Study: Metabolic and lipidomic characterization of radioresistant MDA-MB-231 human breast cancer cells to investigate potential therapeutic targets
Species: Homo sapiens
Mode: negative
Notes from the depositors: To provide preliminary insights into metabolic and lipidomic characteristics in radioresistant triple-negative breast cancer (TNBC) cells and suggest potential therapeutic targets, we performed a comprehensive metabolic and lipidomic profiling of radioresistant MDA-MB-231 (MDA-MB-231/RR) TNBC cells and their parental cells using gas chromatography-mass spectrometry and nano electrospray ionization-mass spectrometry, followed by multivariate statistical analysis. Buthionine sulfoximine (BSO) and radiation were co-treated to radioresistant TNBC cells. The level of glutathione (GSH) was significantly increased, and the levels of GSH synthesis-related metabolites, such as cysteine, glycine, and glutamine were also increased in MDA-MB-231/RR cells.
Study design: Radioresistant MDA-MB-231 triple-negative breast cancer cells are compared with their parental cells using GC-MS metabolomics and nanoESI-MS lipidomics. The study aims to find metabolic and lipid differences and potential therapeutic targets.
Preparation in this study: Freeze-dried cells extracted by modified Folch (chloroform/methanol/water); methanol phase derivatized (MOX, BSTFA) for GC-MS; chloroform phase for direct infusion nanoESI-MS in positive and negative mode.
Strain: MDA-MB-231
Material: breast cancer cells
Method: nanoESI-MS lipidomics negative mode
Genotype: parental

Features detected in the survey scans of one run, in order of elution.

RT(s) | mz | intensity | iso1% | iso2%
112 | 549.2 | 2.8e3 | - | -
112 | 580.1 | 3.7e3 | - | -
112 | 746.7 | 2.5e3 | - | -
112 | 886.7 | 4.7e3 | - | -
112 | 748.0 | 3.5e3 | - | -
112 | 615.4 | 3.4e3 | - | -
113 | 718.7 | 3.2e3 | - | -
113 | 778.4 | 2.2e3 | - | -
113 | 616.0 | 5.4e3 | - | -
113 | 748.6 | 4.2e3 | - | -
113 | 591.6 | 3.7e3 | 58 | -
113 | 549.1 | 3.1e3 | - | -
113 | 761.4 | 4.8e3 | 53 | 25
113 | 557.0 | 4.5e3 | - | -
113 | 510.2 | 3.1e3 | - | -
113 | 552.4 | 3.1e3 | - | -
113 | 861.9 | 2.6e3 | 87 | -
113 | 830.4 | 2.5e3 | - | -
113 | 634.1 | 2.4e3 | - | -
113 | 625.2 | 2.1e3 | - | -
113 | 511.1 | 5.0e3 | 53 | -
113 | 597.3 | 4.0e3 | - | -
113 | 567.6 | 3.0e3 | - | -
113 | 587.7 | 4.3e3 | - | -
113 | 606.6 | 4.1e3 | - | -
113 | 776.6 | 2.8e3 | - | -
113 | 805.2 | 2.5e3 | - | -
113 | 742.5 | 2.3e3 | - | -
113 | 1068.4 | 2.2e3 | - | -
113 | 718.6 | 4.4e3 | - | -
113 | 592.4 | 4.4e3 | - | -
113 | 591.4 | 3.5e3 | - | -
113 | 591.9 | 4.3e3 | - | -
113 | 818.6 | 3.5e3 | - | -
113 | 612.8 | 3.2e3 | - | -
113 | 889.6 | 3.0e3 | - | -
113 | 1063.6 | 2.5e3 | - | -
113 | 816.3 | 2.2e3 | - | -
113 | 1039.3 | 2.1e3 | - | -
113 | 821.6 | 2.1e3 | - | -
